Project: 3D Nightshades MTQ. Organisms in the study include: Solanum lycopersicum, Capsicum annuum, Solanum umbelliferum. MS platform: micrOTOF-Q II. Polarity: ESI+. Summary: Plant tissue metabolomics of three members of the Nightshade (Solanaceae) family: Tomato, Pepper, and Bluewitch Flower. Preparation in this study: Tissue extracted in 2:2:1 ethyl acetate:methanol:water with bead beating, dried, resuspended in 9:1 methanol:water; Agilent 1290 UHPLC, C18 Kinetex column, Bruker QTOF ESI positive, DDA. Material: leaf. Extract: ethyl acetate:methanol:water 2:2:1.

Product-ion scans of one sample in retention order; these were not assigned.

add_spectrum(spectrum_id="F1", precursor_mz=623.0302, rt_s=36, data={125.9934: 6, 204.9778: 4, 212.9169: 4, 227.9337: 4, 245.9407: 10, 246.9275: 5, 247.9329: 8, 267.9457: 6, 269.9416: 10, 274.9340: 6, 287.9500: 9, 289.9476: 11, 290.9296: 8, 291.9452: 7, 292.9297: 4, 309.9530: 5, 311.9495: 6, 329.9609: 8, 331.9574: 15, 333.9561: 7, 351.9625: 12, 353.9610: 5, 391.9727: 6, 393.9717: 27, 413.9778: 13, 415.9740: 12, 416.9621: 6, 455.9910: 16, 457.9846: 5, 475.9904: 21, 477.9880: 40, 540.0068: 100, 541.0112: 10, 558.0156: 28, 559.0220: 6, 623.0321: 78})

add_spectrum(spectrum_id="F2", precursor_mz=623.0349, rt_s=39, data={125.9924: 6, 204.9747: 5, 245.9376: 7, 247.9384: 5, 267.9422: 7, 269.9396: 11, 274.9351: 7, 285.9562: 4, 287.9487: 6, 289.9441: 13, 290.9287: 10, 291.9409: 8, 292.9256: 5, 309.9526: 4, 311.9487: 7, 329.9568: 7, 331.9564: 14, 333.9534: 7, 349.9633: 6, 351.9604: 9, 352.9463: 5, 353.9576: 5, 373.9688: 4, 391.9786: 5, 393.9686: 25, 395.9643: 5, 413.9781: 10, 415.9714: 18, 455.9873: 15, 457.9821: 6, 475.9913: 17, 477.9890: 38, 540.0037: 100, 541.0068: 10, 558.0138: 35, 623.0291: 74})

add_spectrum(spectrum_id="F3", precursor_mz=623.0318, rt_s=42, data={125.9915: 5, 227.9288: 6, 245.9389: 6, 247.9353: 6, 267.9470: 5, 269.9417: 12, 274.9327: 6, 287.9513: 5, 289.9449: 16, 290.9289: 10, 291.9422: 6, 292.9263: 4, 309.9559: 6, 311.9521: 4, 329.9592: 4, 331.9553: 14, 333.9565: 4, 349.9706: 5, 351.9603: 10, 352.9469: 5, 353.9564: 6, 373.9621: 6, 393.9708: 21, 395.9687: 7, 413.9788: 15, 415.9751: 9, 455.9870: 20, 457.9837: 9, 475.9895: 23, 477.9867: 39, 478.9872: 4, 540.0048: 100, 541.0052: 12, 558.0189: 22, 559.0197: 5, 623.0302: 76})

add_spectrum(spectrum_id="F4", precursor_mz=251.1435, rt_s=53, data={89.0384: 5, 107.0490: 5, 117.0338: 28, 135.0445: 61, 136.0475: 3, 145.0297: 36, 146.0318: 2, 163.0410: 100, 164.0427: 9, 234.1150: 5})

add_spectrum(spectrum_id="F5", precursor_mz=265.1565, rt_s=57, data={117.0360: 29, 119.0490: 4, 134.0443: 3, 135.0389: 9, 145.0289: 100, 146.0288: 11, 149.0591: 29, 163.0460: 11, 175.0603: 5, 177.0582: 48, 178.0529: 5, 207.0661: 8, 237.0521: 5})

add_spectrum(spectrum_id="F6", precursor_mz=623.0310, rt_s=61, data={125.9908: 7, 186.9627: 4, 245.9405: 10, 246.9266: 7, 247.9340: 6, 254.9241: 5, 267.9406: 7, 269.9379: 8, 274.9370: 6, 287.9498: 6, 288.9365: 4, 289.9459: 11, 290.9300: 7, 291.9431: 6, 311.9561: 5, 329.9629: 4, 331.9549: 13, 333.9478: 5, 351.9597: 9, 352.9467: 6, 391.9714: 5, 393.9687: 26, 395.9682: 4, 413.9775: 11, 415.9713: 10, 416.9533: 4, 455.9829: 20, 457.9810: 6, 475.9935: 18, 477.9854: 38, 478.9818: 5, 540.0023: 100, 541.0059: 11, 558.0145: 30, 559.0164: 4, 623.0283: 59})

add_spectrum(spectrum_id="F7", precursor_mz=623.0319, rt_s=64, data={125.9903: 6, 204.9746: 5, 206.9697: 6, 245.9385: 10, 247.9348: 10, 267.9416: 7, 269.9424: 9, 274.9359: 7, 287.9501: 10, 289.9453: 14, 290.9306: 8, 291.9391: 11, 292.9255: 6, 311.9480: 8, 329.9590: 8, 331.9535: 17, 333.9516: 6, 349.9703: 5, 351.9616: 10, 352.9480: 4, 353.9577: 7, 371.9679: 4, 373.9627: 6, 393.9702: 25, 411.9760: 4, 413.9794: 18, 415.9747: 16, 455.9904: 20, 457.9885: 6, 475.9924: 19, 477.9888: 39, 540.0067: 100, 541.0037: 13, 558.0146: 33, 602.0180: 4, 623.0314: 85})

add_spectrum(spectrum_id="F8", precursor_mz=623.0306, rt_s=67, data={125.9916: 5, 227.9317: 6, 245.9388: 9, 247.9363: 6, 248.9151: 6, 265.9409: 5, 267.9436: 13, 269.9391: 11, 274.9342: 10, 285.9551: 6, 287.9521: 8, 289.9453: 11, 290.9290: 6, 291.9416: 7, 309.9557: 6, 311.9532: 9, 329.9616: 7, 331.9555: 14, 333.9471: 5, 351.9603: 13, 353.9557: 6, 373.9676: 5, 393.9719: 23, 395.9707: 6, 413.9777: 14, 415.9727: 15, 455.9888: 14, 475.9945: 24, 476.9868: 5, 477.9879: 49, 478.9823: 5, 540.0051: 100, 541.0063: 12, 558.0154: 43, 559.0172: 6, 623.0305: 80})

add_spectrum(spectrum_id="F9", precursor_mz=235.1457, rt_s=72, data={91.0510: 11, 92.0566: 4, 119.0499: 62, 120.0527: 15, 147.0452: 100, 148.0463: 11, 218.1116: 3})

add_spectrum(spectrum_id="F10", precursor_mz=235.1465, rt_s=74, data={91.0546: 13, 119.0488: 82, 120.0541: 8, 147.0447: 100, 148.0475: 10, 157.0682: 3, 218.1156: 3})

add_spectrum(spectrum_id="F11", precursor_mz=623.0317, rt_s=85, data={125.9938: 9, 186.9647: 6, 212.9147: 5, 227.9335: 5, 245.9376: 4, 247.9329: 8, 248.9240: 4, 254.9295: 4, 267.9454: 7, 269.9383: 14, 274.9357: 5, 287.9481: 8, 289.9466: 13, 290.9306: 6, 291.9409: 5, 292.9245: 5, 311.9526: 10, 329.9568: 7, 331.9558: 13, 333.9525: 7, 351.9633: 11, 353.9587: 8, 393.9710: 21, 413.9752: 12, 415.9701: 16, 416.9625: 4, 455.9868: 17, 457.9760: 7, 475.9924: 21, 477.9887: 37, 478.9875: 5, 540.0067: 100, 541.0074: 13, 558.0186: 31, 559.0189: 6, 623.0312: 79})

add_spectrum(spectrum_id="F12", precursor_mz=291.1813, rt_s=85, data={119.0466: 11, 120.0506: 3, 135.0392: 4, 147.0459: 100, 148.0467: 17, 217.1335: 11, 218.1214: 16, 235.1444: 3, 260.1345: 4, 261.1995: 3, 266.0044: 3, 274.1593: 5, 291.1799: 4})

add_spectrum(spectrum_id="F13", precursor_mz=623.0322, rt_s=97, data={125.9929: 7, 182.9756: 4, 206.9680: 4, 232.9246: 4, 245.9408: 7, 247.9355: 4, 267.9451: 5, 269.9404: 11, 274.9358: 5, 287.9528: 5, 289.9482: 11, 290.9309: 8, 291.9380: 7, 292.9277: 6, 309.9487: 4, 311.9495: 8, 329.9616: 7, 331.9558: 13, 351.9644: 9, 352.9524: 4, 373.9732: 6, 391.9795: 4, 393.9727: 17, 395.9731: 5, 413.9798: 13, 415.9721: 12, 455.9861: 17, 457.9873: 5, 475.9933: 18, 477.9879: 38, 478.9872: 3, 540.0043: 100, 541.0093: 7, 558.0180: 26, 559.0217: 4, 623.0284: 75})

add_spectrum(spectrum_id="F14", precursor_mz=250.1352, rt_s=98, data={98.0610: 21, 105.0334: 22, 107.0502: 27, 117.0316: 20, 118.0413: 17, 123.0448: 94, 133.0279: 71, 134.0397: 25, 135.0446: 59, 136.0539: 76, 138.0526: 11, 145.0336: 32, 147.0456: 21, 148.0437: 18, 149.0293: 11, 150.0410: 11, 151.0380: 13, 152.0422: 11, 153.0262: 22, 161.0219: 25, 162.0368: 41, 163.0401: 100, 164.0424: 20, 165.0703: 15, 173.0237: 16, 178.0441: 15, 187.0402: 26, 190.0484: 21, 197.0691: 15, 200.1154: 13, 221.0589: 26, 222.0573: 11, 223.0796: 19, 232.0970: 14, 233.0703: 16, 234.1174: 17})

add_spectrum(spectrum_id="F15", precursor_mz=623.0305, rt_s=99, data={125.9930: 10, 212.9133: 5, 245.9409: 7, 247.9376: 8, 254.9251: 6, 267.9427: 6, 269.9406: 12, 274.9332: 7, 287.9494: 8, 289.9442: 15, 290.9344: 8, 291.9439: 9, 292.9287: 5, 309.9503: 5, 311.9469: 6, 329.9626: 8, 331.9567: 15, 333.9489: 5, 349.9660: 5, 351.9658: 11, 352.9440: 6, 353.9584: 9, 373.9665: 5, 393.9726: 23, 395.9635: 7, 413.9772: 10, 415.9701: 12, 416.9635: 5, 455.9875: 19, 457.9857: 6, 475.9943: 21, 477.9886: 46, 540.0056: 100, 541.0084: 11, 558.0146: 35, 623.0295: 74})

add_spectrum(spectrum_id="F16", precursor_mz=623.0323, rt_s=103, data={125.9933: 4, 186.9642: 7, 204.9747: 5, 245.9373: 6, 247.9355: 5, 254.9310: 3, 267.9448: 6, 269.9389: 6, 274.9383: 4, 285.9545: 3, 287.9483: 6, 289.9488: 10, 290.9272: 7, 291.9385: 7, 292.9319: 3, 311.9534: 4, 329.9632: 3, 331.9579: 14, 333.9504: 5, 351.9587: 11, 352.9484: 7, 354.9416: 4, 373.9686: 5, 391.9778: 4, 393.9707: 26, 413.9805: 12, 415.9748: 8, 455.9861: 20, 457.9805: 8, 475.9926: 21, 477.9886: 30, 540.0047: 100, 541.0076: 11, 558.0137: 32, 559.0213: 5, 623.0302: 68})

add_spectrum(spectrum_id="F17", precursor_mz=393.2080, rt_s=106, data={110.0934: 5, 136.0754: 9, 137.0618: 8, 163.0375: 14, 177.0910: 100, 178.0984: 18, 202.0850: 5, 207.1019: 12, 253.1527: 6, 283.1514: 7, 329.1066: 7, 329.1979: 6, 347.1371: 9, 391.2031: 9, 393.2099: 14})

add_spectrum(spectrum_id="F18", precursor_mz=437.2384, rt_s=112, data={197.1359: 3, 255.1552: 3, 261.1225: 4, 263.0310: 3, 273.1669: 3, 274.1685: 4, 287.0637: 8, 321.1169: 3, 351.0785: 4, 369.1445: 3, 435.2209: 87, 437.2375: 100})

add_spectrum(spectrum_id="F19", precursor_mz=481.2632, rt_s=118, data={137.0655: 8, 187.0390: 6, 189.0167: 7, 223.1581: 7, 240.1363: 6, 283.0983: 6, 287.0607: 8, 463.1985: 5, 466.1588: 8, 472.1512: 7, 479.2277: 10, 481.2603: 100})

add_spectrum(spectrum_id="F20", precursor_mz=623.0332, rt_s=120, data={125.9912: 10, 232.9256: 4, 245.9435: 6, 247.9373: 7, 267.9405: 6, 269.9366: 9, 274.9381: 10, 287.9497: 9, 289.9453: 15, 290.9312: 10, 291.9416: 8, 292.9296: 5, 309.9545: 5, 311.9474: 10, 329.9630: 5, 331.9560: 18, 333.9549: 7, 349.9664: 4, 351.9655: 12, 353.9581: 8, 354.9405: 4, 373.9655: 6, 393.9722: 27, 411.9843: 5, 413.9790: 11, 415.9714: 13, 433.9809: 5, 455.9884: 15, 457.9802: 6, 475.9932: 19, 477.9882: 40, 540.0066: 100, 541.0056: 8, 558.0179: 35, 602.0261: 4, 623.0313: 86})

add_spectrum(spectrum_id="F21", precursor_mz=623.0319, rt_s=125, data={125.9918: 8, 186.9633: 7, 245.9381: 7, 246.9236: 5, 247.9364: 7, 248.9306: 6, 254.9257: 5, 267.9411: 11, 269.9442: 8, 274.9344: 8, 287.9502: 10, 288.9417: 6, 289.9472: 15, 290.9274: 8, 291.9413: 8, 309.9561: 5, 311.9505: 7, 329.9563: 6, 331.9550: 24, 333.9494: 10, 351.9624: 14, 352.9485: 6, 353.9577: 6, 373.9696: 4, 393.9724: 27, 413.9808: 12, 415.9731: 15, 455.9848: 24, 457.9859: 6, 475.9910: 24, 477.9898: 41, 540.0056: 100, 541.0032: 13, 558.0168: 37, 559.0181: 5, 623.0302: 89})

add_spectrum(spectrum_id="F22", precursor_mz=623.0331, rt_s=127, data={125.9915: 9, 243.9418: 6, 244.9277: 5, 245.9432: 7, 247.9323: 8, 250.9154: 5, 267.9469: 10, 269.9392: 11, 274.9347: 10, 287.9496: 8, 288.9398: 5, 289.9475: 7, 290.9287: 8, 309.9505: 8, 311.9526: 7, 329.9567: 6, 331.9560: 16, 333.9543: 7, 349.9684: 7, 351.9617: 13, 352.9490: 7, 353.9545: 5, 373.9645: 5, 393.9713: 23, 413.9769: 19, 415.9703: 13, 455.9873: 18, 457.9879: 5, 475.9951: 19, 477.9883: 32, 478.9871: 6, 540.0054: 100, 541.0047: 12, 558.0149: 40, 602.0187: 5, 623.0317: 83})

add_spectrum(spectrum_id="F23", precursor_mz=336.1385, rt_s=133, data={120.0798: 6, 187.0367: 6, 188.0170: 62, 189.0187: 13, 202.0500: 32, 203.0541: 14, 205.0218: 8, 215.0610: 8, 216.0143: 7, 220.0449: 6, 221.0541: 7, 235.0151: 7, 248.0401: 100, 249.0475: 10, 287.0576: 6})

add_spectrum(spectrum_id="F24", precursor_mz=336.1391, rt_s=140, data={94.0654: 6, 136.0749: 10, 164.0704: 6, 165.0886: 6, 188.0176: 57, 189.0313: 12, 202.0510: 16, 203.0562: 6, 205.0196: 11, 207.0158: 10, 208.0351: 9, 216.0134: 7, 220.0486: 9, 233.0105: 5, 248.0398: 100, 249.0431: 21, 275.0641: 8})

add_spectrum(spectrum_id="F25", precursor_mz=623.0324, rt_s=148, data={125.9902: 5, 204.9750: 8, 243.9369: 5, 245.9411: 7, 246.9176: 6, 247.9343: 8, 267.9412: 7, 269.9406: 11, 274.9337: 11, 285.9595: 5, 287.9495: 12, 289.9435: 10, 290.9277: 11, 291.9394: 6, 309.9596: 5, 329.9620: 7, 331.9565: 18, 333.9488: 5, 349.9633: 4, 351.9605: 12, 353.9554: 5, 373.9709: 5, 393.9706: 28, 413.9764: 16, 414.9733: 5, 415.9736: 16, 455.9861: 21, 457.9860: 6, 475.9933: 25, 477.9897: 32, 478.9894: 5, 540.0042: 100, 541.0047: 11, 558.0142: 42, 559.0183: 5, 623.0321: 85})

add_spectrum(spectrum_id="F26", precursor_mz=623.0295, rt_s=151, data={125.9923: 6, 191.9579: 4, 204.9809: 4, 245.9390: 4, 247.9356: 6, 248.9207: 6, 267.9452: 3, 269.9415: 8, 274.9344: 4, 287.9465: 8, 288.9395: 4, 289.9488: 10, 290.9321: 6, 291.9424: 5, 292.9277: 6, 309.9553: 4, 311.9487: 6, 329.9597: 5, 331.9564: 15, 333.9496: 3, 351.9628: 8, 352.9455: 4, 353.9572: 7, 393.9731: 21, 395.9671: 6, 413.9749: 19, 415.9751: 12, 455.9881: 18, 457.9880: 6, 475.9925: 18, 477.9896: 33, 478.9869: 6, 540.0046: 100, 541.0067: 9, 558.0155: 33, 623.0316: 72})

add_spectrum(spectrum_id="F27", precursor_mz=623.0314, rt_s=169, data={204.9787: 6, 212.9191: 6, 245.9413: 8, 246.9219: 5, 247.9355: 9, 250.9145: 5, 254.9281: 6, 265.9477: 5, 267.9424: 8, 269.9403: 13, 274.9362: 11, 287.9512: 14, 289.9465: 19, 290.9307: 10, 291.9408: 9, 311.9511: 7, 329.9620: 7, 331.9532: 21, 332.9451: 5, 333.9520: 8, 349.9641: 5, 351.9610: 15, 353.9539: 8, 373.9649: 5, 393.9720: 26, 413.9780: 20, 415.9687: 15, 455.9855: 25, 457.9907: 6, 475.9919: 21, 477.9898: 49, 478.9915: 7, 540.0062: 100, 541.0067: 20, 558.0141: 39, 623.0307: 90})

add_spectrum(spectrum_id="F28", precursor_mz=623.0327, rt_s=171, data={186.9648: 5, 245.9379: 5, 246.9350: 4, 247.9347: 5, 267.9461: 7, 269.9424: 12, 274.9339: 7, 285.9583: 4, 287.9484: 6, 289.9478: 10, 290.9287: 7, 291.9420: 9, 292.9292: 5, 309.9498: 5, 329.9601: 7, 331.9571: 12, 333.9512: 7, 349.9648: 5, 351.9619: 10, 352.9454: 5, 353.9524: 5, 373.9669: 8, 393.9720: 27, 395.9673: 6, 413.9801: 12, 414.9683: 4, 415.9716: 15, 455.9872: 15, 457.9849: 7, 475.9922: 22, 477.9893: 37, 478.9871: 4, 540.0056: 100, 541.0039: 9, 558.0154: 35, 623.0311: 74})

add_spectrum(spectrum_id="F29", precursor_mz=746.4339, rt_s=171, data={99.0434: 2, 104.1054: 5, 105.0715: 4, 107.0860: 2, 113.0606: 51, 114.0604: 2, 121.0993: 3, 127.0422: 4, 135.1216: 2, 141.0567: 8, 145.1061: 2, 153.0916: 2, 159.1185: 2, 163.0444: 3, 185.1358: 3, 191.1087: 3, 201.1337: 2, 207.0671: 2, 209.1181: 2, 223.1395: 2, 227.1804: 3, 263.0299: 2, 265.1951: 2, 277.1805: 16, 278.0111: 2, 278.1861: 2, 283.2007: 2, 327.2490: 2, 345.2421: 50, 346.2431: 14, 347.2617: 8, 348.2593: 2, 406.3266: 13, 407.3309: 5, 519.0990: 2, 746.4310: 100})

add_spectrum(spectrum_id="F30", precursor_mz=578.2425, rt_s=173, data={119.0784: 5, 162.0647: 6, 262.1313: 7, 277.0046: 13, 277.2145: 6, 287.0568: 100, 288.0663: 9, 297.0935: 6, 299.0191: 4, 301.0745: 14, 314.2651: 6, 321.1107: 5, 325.1622: 6, 328.1521: 8, 332.2799: 8, 336.1686: 4, 347.0994: 7, 358.1625: 8, 396.0934: 6, 398.1819: 8, 405.6656: 6, 407.1853: 13, 416.6923: 5, 420.1599: 6, 425.0742: 7, 489.1950: 4, 521.2417: 9, 522.1971: 5, 530.7062: 4, 546.2561: 5, 549.2068: 7, 575.2608: 5})
